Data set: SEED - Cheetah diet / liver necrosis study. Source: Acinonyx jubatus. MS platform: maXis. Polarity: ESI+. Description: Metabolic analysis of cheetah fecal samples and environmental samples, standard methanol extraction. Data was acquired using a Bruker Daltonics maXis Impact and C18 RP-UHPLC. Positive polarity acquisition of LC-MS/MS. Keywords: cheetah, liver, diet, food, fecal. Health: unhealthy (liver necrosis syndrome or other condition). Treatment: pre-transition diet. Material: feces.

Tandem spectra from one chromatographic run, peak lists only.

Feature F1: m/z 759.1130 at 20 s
strong (>30%): 622.029 121.065
medium (5-30%): 138.092 623.032

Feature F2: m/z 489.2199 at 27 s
strong (>30%): 223.071 195.077
medium (5-30%): 132.066 224.075 294.145 322.140 133.074 196.081

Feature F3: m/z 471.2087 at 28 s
strong (>30%): 223.072 195.076
medium (5-30%): 224.075 132.065 196.082 294.144
weak (<5%): 322.139 133.074

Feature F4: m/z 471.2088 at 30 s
strong (>30%): 223.071 195.077
medium (5-30%): 132.066 224.074 294.146 322.139
weak (<5%): 196.081

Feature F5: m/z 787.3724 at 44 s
strong (>30%): 787.373
medium (5-30%): 655.334 690.320 211.010 558.285 231.133 656.334 211.112 691.331 142.050 314.171 459.216 183.111 363.178 425.216 361.161 559.276 328.152

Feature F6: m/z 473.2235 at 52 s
strong (>30%): 223.071 195.078
medium (5-30%): 224.076 294.144 196.080 116.071 322.141
weak (<5%): 122.060 213.088

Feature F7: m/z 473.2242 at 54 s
strong (>30%): 223.072 195.077
medium (5-30%): 116.071 294.146 224.076 322.140 196.081
weak (<5%): 295.148 213.085

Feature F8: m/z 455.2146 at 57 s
strong (>30%): 223.072 195.078
medium (5-30%): 116.068 294.150 196.086 213.086 166.049 132.070 140.070 224.078 272.106

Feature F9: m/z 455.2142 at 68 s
strong (>30%): 223.071 195.077
medium (5-30%): 224.075 116.071 196.079 294.146
weak (<5%): 166.049

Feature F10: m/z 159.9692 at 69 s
strong (>30%): 144.081 143.074
medium (5-30%): 117.067 115.054 155.060 128.051
weak (<5%): 145.083

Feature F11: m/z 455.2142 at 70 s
strong (>30%): 223.072 195.077
medium (5-30%): 224.075 116.071 294.145 322.140 196.081

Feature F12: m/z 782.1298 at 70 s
strong (>30%): 144.081
medium (5-30%): 161.108 622.029 145.085

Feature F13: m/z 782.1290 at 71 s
strong (>30%): 144.081
medium (5-30%): 161.107 622.029 145.084

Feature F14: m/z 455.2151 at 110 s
strong (>30%): 223.072 195.077
medium (5-30%): 224.074 116.070 196.081 322.140 294.148
weak (<5%): 232.146 166.056

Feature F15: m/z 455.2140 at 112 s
strong (>30%): 223.072 195.076
medium (5-30%): 224.074 322.140 294.144 196.082 116.070
weak (<5%): 232.145 295.150

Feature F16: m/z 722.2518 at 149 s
strong (>30%): 177.055 309.097
medium (5-30%): 441.138 178.059 310.098
weak (<5%): 442.135

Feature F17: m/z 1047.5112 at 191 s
strong (>30%): 1047.512
medium (5-30%): 173.094 942.465 189.088 513.193 829.374 748.358 101.068 255.108 428.227 115.085 620.298 530.221 415.206 86.060 402.161 1030.493 943.480

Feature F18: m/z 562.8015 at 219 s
strong (>30%): 215.140
medium (5-30%): 214.120 216.143 183.149 70.065 217.083 259.102 370.136 241.094
weak (<5%): 155.045 127.050 224.066 172.071 371.124

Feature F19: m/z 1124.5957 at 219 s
strong (>30%): 700.326 1124.596 683.301 215.140 425.277 910.467 701.329
medium (5-30%): 684.303 601.257 189.089 682.315 911.466 666.276 173.093 426.286 487.224 665.293 584.239

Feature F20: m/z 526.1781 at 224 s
strong (>30%): 503.163 485.154
medium (5-30%): 504.165 486.157 387.187 405.202 384.016 369.175 505.165 442.989 379.028 521.170 361.019 388.186
weak (<5%): 343.010 424.980 423.206 443.146

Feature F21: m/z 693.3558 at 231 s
strong (>30%): 443.081
medium (5-30%): 461.090 255.067 425.275 189.022 444.085 207.033 169.135 328.222 225.042 173.093 215.139 197.127 155.084 311.028 340.119
weak (<5%): 426.283 261.121

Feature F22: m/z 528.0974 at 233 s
strong (>30%): 277.048
medium (5-30%): 274.040 283.045 278.052 255.067 311.026
weak (<5%): 329.037

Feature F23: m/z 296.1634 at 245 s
strong (>30%): 124.076 285.159 164.072 110.060 211.124 125.083 136.076
medium (5-30%): 283.146 96.081 270.137 225.142 212.130 271.142 269.128 180.101 122.061 265.131 239.156

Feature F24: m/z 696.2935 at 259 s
strong (>30%): 271.062
medium (5-30%): 272.066 579.064 597.073 345.028 363.040 580.067 327.021 640.193 598.079

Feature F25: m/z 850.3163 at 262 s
strong (>30%): 464.285 271.062
medium (5-30%): 465.288 466.282 272.064 126.021 345.028 580.234 371.257 445.246
weak (<5%): 429.266 500.306 364.153 189.089 447.275

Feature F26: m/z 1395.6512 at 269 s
strong (>30%): 289.093 229.072 169.051
medium (5-30%): 127.040 439.360 290.098 457.370 163.061 187.061 109.029 421.349
weak (<5%): 458.375 440.362

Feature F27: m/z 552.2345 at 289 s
strong (>30%): 413.240 395.228 493.196 511.208 431.248 494.200 414.243
medium (5-30%): 396.235 411.224 429.234 512.215 393.214 432.249 509.188 527.201 412.227 549.341 426.319

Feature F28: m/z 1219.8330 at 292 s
strong (>30%): 389.273 353.252 371.263 813.558
medium (5-30%): 390.276 354.255 814.562 335.241 372.266 407.283 795.548 271.173
weak (<5%): 815.565 391.280

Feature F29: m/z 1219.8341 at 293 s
strong (>30%): 389.273 353.251 407.283 371.262
medium (5-30%): 390.276 408.287 354.255 813.557 335.241 814.560 372.266
weak (<5%): 271.174 391.279 795.546

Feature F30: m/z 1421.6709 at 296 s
strong (>30%): 169.052 331.105 109.029
medium (5-30%): 439.363 271.085 457.369 211.062 332.107 421.348 139.041 170.055 458.378 597.385 422.350 440.367
weak (<5%): 110.031

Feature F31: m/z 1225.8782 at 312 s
strong (>30%): 373.277 355.267
medium (5-30%): 374.281 817.588 356.270 818.592 799.576 391.288
weak (<5%): 819.594

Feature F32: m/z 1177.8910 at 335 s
strong (>30%): 357.282
medium (5-30%): 358.285 375.292 376.295 339.271

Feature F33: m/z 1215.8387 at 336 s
strong (>30%): 823.544 824.547
medium (5-30%): 825.548
weak (<5%): 821.528

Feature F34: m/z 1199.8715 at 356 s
strong (>30%): 415.284
medium (5-30%): 416.288 807.578 433.295 808.581
weak (<5%): 417.291

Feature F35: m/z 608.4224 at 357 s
strong (>30%): 357.281 449.260 431.250
medium (5-30%): 358.284 467.270 432.253 450.263 413.238

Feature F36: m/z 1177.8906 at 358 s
strong (>30%): 357.281 358.285 375.292
medium (5-30%): 785.596 786.600 339.271 376.295 359.288 767.586
weak (<5%): 393.302 787.603

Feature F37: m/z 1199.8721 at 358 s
strong (>30%): 415.285
medium (5-30%): 416.288 807.578 433.296 808.581
weak (<5%): 417.291

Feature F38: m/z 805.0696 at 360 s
strong (>30%): 415.284 413.269 357.281
medium (5-30%): 416.287 433.295 414.272 358.285 608.421

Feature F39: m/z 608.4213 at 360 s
strong (>30%): 357.280
medium (5-30%): 449.260 431.250 358.285 447.245 429.234 467.269 450.265 432.252 413.239 339.268
weak (<5%): 411.269 430.238 448.251 465.254 161.134

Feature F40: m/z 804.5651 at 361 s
strong (>30%): 413.268 415.284
medium (5-30%): 414.272 357.280 416.288 433.296

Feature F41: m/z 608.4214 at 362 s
strong (>30%): 357.280 447.245 165.093 449.254
medium (5-30%): 431.251 429.232 358.283 410.258 467.269 450.268 448.248 412.269 247.168 402.263 465.249 355.268 411.259 413.253

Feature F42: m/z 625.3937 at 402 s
strong (>30%): 622.029
medium (5-30%): 623.032 540.007 477.990
weak (<5%): 475.995

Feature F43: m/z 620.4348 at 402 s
strong (>30%): 540.006 477.989
medium (5-30%): 558.016 455.991 393.971 475.994 413.980 415.976 541.012 351.959 331.951 329.961 289.943 373.965 269.939 457.983 353.958

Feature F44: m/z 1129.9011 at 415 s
strong (>30%): 359.296
medium (5-30%): 360.297 341.288 323.273
weak (<5%): 195.140 263.205 361.306

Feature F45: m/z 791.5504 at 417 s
strong (>30%): 451.273 433.260 791.550 415.254
medium (5-30%): 452.276 434.267 416.261 397.242 453.279
weak (<5%): 297.077 435.269 399.173

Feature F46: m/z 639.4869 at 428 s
strong (>30%): 339.222 357.232 375.242 639.487
medium (5-30%): 358.233 340.224 321.212 376.244
weak (<5%): 341.226

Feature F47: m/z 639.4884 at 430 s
strong (>30%): 357.233 339.221 375.240
medium (5-30%): 639.491 340.225 358.239 321.205 260.006 343.226
weak (<5%): 241.995 341.219

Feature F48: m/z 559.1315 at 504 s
strong (>30%): 559.130
medium (5-30%): 357.071 287.006 225.054 223.065 301.060 268.995 356.072
weak (<5%): 355.067 267.001 285.016 227.038 358.066 300.060 224.062 226.040 359.061 286.003

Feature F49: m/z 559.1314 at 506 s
strong (>30%): 559.130
medium (5-30%): 223.064 357.068 355.069 225.059 301.063
weak (<5%): 299.065 285.014 286.008 225.036 227.040 281.050 356.074 267.999 283.051 358.073 288.009 209.031

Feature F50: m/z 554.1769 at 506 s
strong (>30%): 355.069 223.064 299.063 551.635 285.010 225.046
medium (5-30%): 281.053 267.001 356.070 224.065 371.103 226.047 357.070 300.068 311.297 207.033 73.046 552.637

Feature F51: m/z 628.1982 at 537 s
strong (>30%): 355.071 223.065 299.062
medium (5-30%): 356.072 285.011 359.029 371.103 281.051 357.069 225.042 429.091 341.020 224.067 207.031 300.064 372.097 267.000 287.012

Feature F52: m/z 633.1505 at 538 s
strong (>30%): 633.150
medium (5-30%): 357.069 355.073 223.064 356.072 301.061 373.100
weak (<5%): 358.069 287.007 225.061 224.067 285.010 299.060 281.053 361.026 300.062 359.028 343.018

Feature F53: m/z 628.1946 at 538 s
strong (>30%): 355.070 223.064 299.062 356.072 285.010
medium (5-30%): 225.043 359.030 281.052 371.102 266.999 341.018 357.068 224.067 372.102 429.090 373.093 300.064 73.047

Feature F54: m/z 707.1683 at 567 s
strong (>30%): 707.169
medium (5-30%): 357.069 355.073 356.070 299.062 223.065 361.029
weak (<5%): 225.063 358.069 301.057 431.085 359.031 373.100 360.034 287.009 285.009 283.049 73.047

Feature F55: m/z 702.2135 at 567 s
strong (>30%): 355.070 223.064 299.063 359.030 356.071
medium (5-30%): 285.010 371.103 429.089 357.068 341.018 281.052 225.046 266.999 430.088 372.103 300.064 297.084 360.034

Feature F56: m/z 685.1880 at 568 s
strong (>30%): 355.071 359.028 223.065 285.012 356.069
medium (5-30%): 429.087 341.018 360.029 225.042 371.101 299.063 357.072 361.026 73.048 281.053 342.020 266.999 430.092

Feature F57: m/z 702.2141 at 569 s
strong (>30%): 355.069 223.065 299.063 356.071 359.027
medium (5-30%): 281.052 371.102 429.086 285.011 225.043 357.068 267.001 341.019 360.033 300.063 430.090 431.090 282.056

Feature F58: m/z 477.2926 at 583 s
strong (>30%): 253.043 309.105
medium (5-30%): 365.174 310.111 366.172 271.053 363.174 307.107 147.118 80.947 251.048 254.048 311.115

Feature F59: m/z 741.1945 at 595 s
strong (>30%): 299.062 281.052 359.029 149.045 415.037 239.096 300.062 341.019 167.056
medium (5-30%): 225.043 355.070 147.066 221.085 344.979 360.028 301.061 429.090 342.020

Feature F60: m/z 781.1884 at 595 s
strong (>30%): 781.189
medium (5-30%): 355.070 357.068 356.072 223.065 299.064 359.030 361.027 371.100
weak (<5%): 372.103 285.008 360.027 373.099 300.063 431.087 224.066 301.061 358.068
